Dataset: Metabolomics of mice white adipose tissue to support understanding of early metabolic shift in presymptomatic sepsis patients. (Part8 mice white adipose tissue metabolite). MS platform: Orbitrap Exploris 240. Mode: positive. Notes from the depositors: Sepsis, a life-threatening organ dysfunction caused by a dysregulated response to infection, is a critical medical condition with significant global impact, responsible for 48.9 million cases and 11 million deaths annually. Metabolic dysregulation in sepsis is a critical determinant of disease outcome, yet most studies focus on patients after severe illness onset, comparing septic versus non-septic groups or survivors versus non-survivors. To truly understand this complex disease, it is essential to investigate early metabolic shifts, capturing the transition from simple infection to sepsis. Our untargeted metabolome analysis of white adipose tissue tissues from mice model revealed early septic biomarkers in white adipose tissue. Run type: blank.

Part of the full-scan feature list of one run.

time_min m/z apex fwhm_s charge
9.20 789.201 2.8e5 4 -
9.20 710.434 2.6e5 5 -
9.20 747.773 2.4e5 4 -
9.20 528.411 2.3e5 7 -
9.20 572.437 1.7e5 6 -
9.20 749.451 1.7e5 7 -
9.20 783.979 1.6e5 5 -
9.20 341.266 1.6e5 3 -
9.20 792.200 1.4e5 5 -
9.21 746.827 3.1e5 11 -
9.21 387.274 2.4e5 5 -
9.21 422.311 2.2e5 5 -
9.21 835.507 2.1e5 5 -
9.21 705.731 1.9e5 5 -
9.21 213.185 1.8e5 4 -
9.21 683.295 1.7e5 7 -
9.21 237.221 1.4e5 4 -
9.21 313.235 1.3e5 4 -
9.21 667.479 1.0e5 5 -
9.21 239.163 9.9e4 6 -
9.22 396.332 3.9e5 8 -
9.22 834.100 3.4e5 10 -
9.22 886.478 2.8e5 14 -
9.22 788.315 2.6e5 7 -
9.22 637.469 2.3e5 18 -
9.22 484.384 2.2e5 5 -
9.22 833.273 1.6e5 5 -
9.22 169.122 1.2e5 8 -
9.22 280.105 1.2e5 23 -
9.23 746.774 4.1e5 9 -
9.23 834.451 3.3e5 9 -
9.23 711.931 2.6e5 4 -
9.23 742.877 2.2e5 8 -
9.23 835.743 1.4e5 5 -
9.23 226.141 1.2e5 7 -
9.24 709.535 3.4e5 16 -
9.24 789.258 3.2e5 8 -
9.24 749.348 2.7e5 5 -
9.24 749.399 2.5e5 4 -
9.24 710.483 2.2e5 8 -
